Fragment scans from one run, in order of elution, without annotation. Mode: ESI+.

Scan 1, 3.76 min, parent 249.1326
[139.0250, 1.000]
[121.0124, 0.807]
[198.1039, 0.603]
[137.0342, 0.531]
[95.0299, 0.296]
[97.0091, 0.275]
[189.1171, 0.139]
[81.0378, 0.123]
[133.0497, 0.120]
[109.0358, 0.100]

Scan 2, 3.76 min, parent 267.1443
[137.0341, 1.000]
[109.0364, 0.126]
[81.0373, 0.104]
[95.0548, 0.086]
[138.0387, 0.075]
[125.0328, 0.056]
[145.0755, 0.056]
[105.0408, 0.056]
[147.0934, 0.053]
[79.0211, 0.053]

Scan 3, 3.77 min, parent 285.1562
[137.0342, 1.000]
[127.0057, 0.326]
[135.0546, 0.189]
[95.0553, 0.103]
[107.0569, 0.100]
[185.0779, 0.099]
[109.0352, 0.095]
[125.9987, 0.095]
[138.0376, 0.089]
[186.0840, 0.088]

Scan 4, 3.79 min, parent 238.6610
[219.0513, 1.000]
[130.0243, 0.358]
[84.0126, 0.309]
[105.0035, 0.233]
[198.1042, 0.156]
[163.0504, 0.145]
[169.0435, 0.139]
[147.0928, 0.126]
[121.0121, 0.106]
[105.0405, 0.098]

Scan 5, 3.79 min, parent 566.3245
[319.2153, 1.000]
[522.3330, 0.789]
[184.0699, 0.672]
[230.0788, 0.671]
[147.0196, 0.521]
[186.0848, 0.458]
[185.0765, 0.370]
[199.0946, 0.298]
[504.3218, 0.264]
[523.3361, 0.263]

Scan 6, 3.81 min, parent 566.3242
[147.0199, 1.000]
[319.2153, 0.752]
[522.3331, 0.675]
[184.0690, 0.524]
[230.0782, 0.426]
[186.0847, 0.318]
[185.0763, 0.308]
[199.0940, 0.282]
[504.3211, 0.245]
[523.3351, 0.223]

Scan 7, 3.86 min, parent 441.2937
[265.1431, 1.000]
[247.1330, 0.776]
[439.2603, 0.736]
[209.1139, 0.646]
[157.0778, 0.636]
[335.1904, 0.628]
[293.1779, 0.611]
[317.1782, 0.589]
[195.0972, 0.570]
[283.1550, 0.542]

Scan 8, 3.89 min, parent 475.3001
[189.0691, 1.000]
[107.0574, 0.684]
[225.1095, 0.607]
[133.0759, 0.598]
[283.1552, 0.592]
[95.0550, 0.553]
[119.0583, 0.533]
[159.0577, 0.521]
[185.0755, 0.514]
[243.1204, 0.502]

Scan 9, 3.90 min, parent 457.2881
[265.1425, 1.000]
[173.0737, 0.931]
[281.1389, 0.826]
[189.0706, 0.820]
[209.1144, 0.758]
[225.1089, 0.733]
[147.0556, 0.728]
[133.0757, 0.723]
[157.0761, 0.716]
[455.2581, 0.707]

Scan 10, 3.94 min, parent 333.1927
[203.0876, 1.000]
[333.1931, 0.455]
[331.1784, 0.240]
[315.1814, 0.225]
[171.0579, 0.216]
[215.0883, 0.133]
[204.0912, 0.123]
[161.0729, 0.108]
[267.1606, 0.089]
[145.0391, 0.087]

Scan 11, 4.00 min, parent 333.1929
[333.1917, 1.000]
[315.1822, 0.548]
[145.0769, 0.473]
[109.0726, 0.446]
[107.0560, 0.433]
[121.0739, 0.424]
[203.0863, 0.366]
[127.0070, 0.332]
[185.0783, 0.315]
[149.0744, 0.305]

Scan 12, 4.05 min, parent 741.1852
[147.0197, 1.000]
[287.0417, 0.244]
[148.0233, 0.105]
[119.0217, 0.054]
[165.0320, 0.039]
[288.0447, 0.038]
[383.2701, 0.020]
[91.0230, 0.013]

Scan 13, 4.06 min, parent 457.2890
[281.1398, 1.000]
[95.0551, 0.984]
[109.0729, 0.944]
[185.0756, 0.908]
[173.0735, 0.894]
[123.0899, 0.875]
[145.0768, 0.839]
[455.2743, 0.819]
[225.1097, 0.808]
[159.0937, 0.804]

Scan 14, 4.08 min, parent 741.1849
[147.0197, 1.000]
[287.0418, 0.287]
[148.0231, 0.102]
[119.0220, 0.050]
[288.0450, 0.046]
[165.0320, 0.038]
[381.2886, 0.026]
[383.3052, 0.015]
[91.0238, 0.014]
[353.2207, 0.012]

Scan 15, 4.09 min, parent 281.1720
[122.0690, 1.000]
[81.0383, 0.305]
[93.0406, 0.237]
[145.0781, 0.204]
[201.0283, 0.188]
[95.0531, 0.181]
[133.0759, 0.171]
[136.0871, 0.168]
[107.0467, 0.162]
[279.0781, 0.151]

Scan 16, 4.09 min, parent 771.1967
[147.0199, 1.000]
[177.0333, 0.677]
[317.0534, 0.216]
[287.0403, 0.135]
[353.2190, 0.119]
[148.0228, 0.103]
[459.2277, 0.091]
[178.0367, 0.088]
[145.0033, 0.078]
[165.0324, 0.056]

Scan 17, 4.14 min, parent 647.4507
[335.2091, 1.000]
[336.2124, 0.205]
[317.1976, 0.171]
[318.2007, 0.036]
[337.2167, 0.026]
[299.1858, 0.016]

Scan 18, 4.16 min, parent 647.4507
[335.2086, 1.000]
[336.2122, 0.206]
[317.1971, 0.151]
[333.1932, 0.063]
[337.2209, 0.047]
[318.1983, 0.034]
[351.1763, 0.022]
[331.1760, 0.022]
[309.1896, 0.020]
[299.1863, 0.016]

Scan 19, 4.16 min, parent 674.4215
[185.0776, 1.000]
[367.2362, 0.655]
[230.0787, 0.288]
[630.4320, 0.271]
[335.2084, 0.243]
[674.4214, 0.216]
[186.0822, 0.201]
[631.4350, 0.121]
[229.0702, 0.091]
[331.1779, 0.072]

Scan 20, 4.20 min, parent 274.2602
[274.2600, 1.000]
[256.2488, 0.181]
[88.0441, 0.114]
[106.0572, 0.087]
[102.0620, 0.051]
[70.0310, 0.034]
[230.2303, 0.032]
[257.2514, 0.027]
[107.0574, 0.016]
[105.0405, 0.015]

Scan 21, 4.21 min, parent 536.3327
[184.0526, 1.000]
[104.0777, 0.213]
[518.3209, 0.168]
[185.0560, 0.075]
[534.3160, 0.064]
[519.3232, 0.051]
[124.9733, 0.040]
[86.0650, 0.035]
[500.3075, 0.025]
[258.0961, 0.023]

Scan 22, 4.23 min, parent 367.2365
[367.2361, 1.000]
[123.0904, 0.105]
[213.1080, 0.091]
[131.0593, 0.079]
[147.0944, 0.073]
[105.0405, 0.072]
[171.0944, 0.071]
[185.1125, 0.067]
[163.0890, 0.066]
[365.2219, 0.066]

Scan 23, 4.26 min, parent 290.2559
[242.2313, 1.000]
[290.2551, 0.336]
[88.0440, 0.223]
[243.2346, 0.156]
[118.0589, 0.091]
[95.0557, 0.051]
[149.0712, 0.042]
[272.2438, 0.042]
[145.0758, 0.040]
[105.0404, 0.038]

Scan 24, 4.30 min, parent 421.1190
[163.0530, 1.000]
[347.2845, 0.585]
[419.2680, 0.544]
[121.0732, 0.508]
[95.0546, 0.499]
[147.0929, 0.443]
[157.0769, 0.380]
[365.2938, 0.362]
[135.0905, 0.342]
[149.1087, 0.333]

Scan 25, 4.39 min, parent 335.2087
[335.2086, 1.000]
[185.0775, 0.344]
[95.0550, 0.248]
[109.0727, 0.156]
[135.0546, 0.131]
[93.0391, 0.107]
[107.0569, 0.105]
[127.0060, 0.103]
[123.0538, 0.100]
[125.9974, 0.096]

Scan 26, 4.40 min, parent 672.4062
[185.0773, 1.000]
[383.3051, 0.295]
[628.4144, 0.293]
[230.0785, 0.253]
[335.2081, 0.242]
[186.0834, 0.239]
[672.4038, 0.213]
[629.4172, 0.132]
[229.0705, 0.079]
[384.3065, 0.063]

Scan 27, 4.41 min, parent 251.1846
[95.0551, 1.000]
[121.0739, 0.510]
[93.0390, 0.451]
[127.0060, 0.404]
[81.0376, 0.381]
[105.0415, 0.369]
[107.0564, 0.344]
[135.0906, 0.330]
[109.0718, 0.292]
[133.0740, 0.259]

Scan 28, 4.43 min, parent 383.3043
[383.3051, 1.000]
[381.2888, 0.696]
[120.0171, 0.065]
[343.2142, 0.061]
[169.0788, 0.050]
[159.0941, 0.041]
[156.0237, 0.040]
[145.0758, 0.040]
[121.0751, 0.036]
[195.0979, 0.034]

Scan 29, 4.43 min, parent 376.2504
[376.2504, 1.000]
[302.1740, 0.323]
[292.1889, 0.267]
[209.1099, 0.222]
[293.1739, 0.154]
[275.1613, 0.100]
[218.1100, 0.070]
[303.1781, 0.064]
[358.2365, 0.035]
[208.1248, 0.030]

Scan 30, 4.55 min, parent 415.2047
[119.0581, 1.000]
[135.0547, 0.162]
[107.0568, 0.117]
[120.0616, 0.101]
[91.0233, 0.044]
[133.0392, 0.028]
[117.0420, 0.018]
[136.0584, 0.014]
[108.0608, 0.012]
[103.0244, 0.011]

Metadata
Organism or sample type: Stereopsis humphreyi
Mass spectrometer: impact HD
Sample: extract: methanol; material: mushroom fruiting body tissue; setting: wild collected, mushroom festival, rural
Project: Mount Pisgah Mushrooms 2019 Samples
Tags: Mushrooms, Mount Pisgah
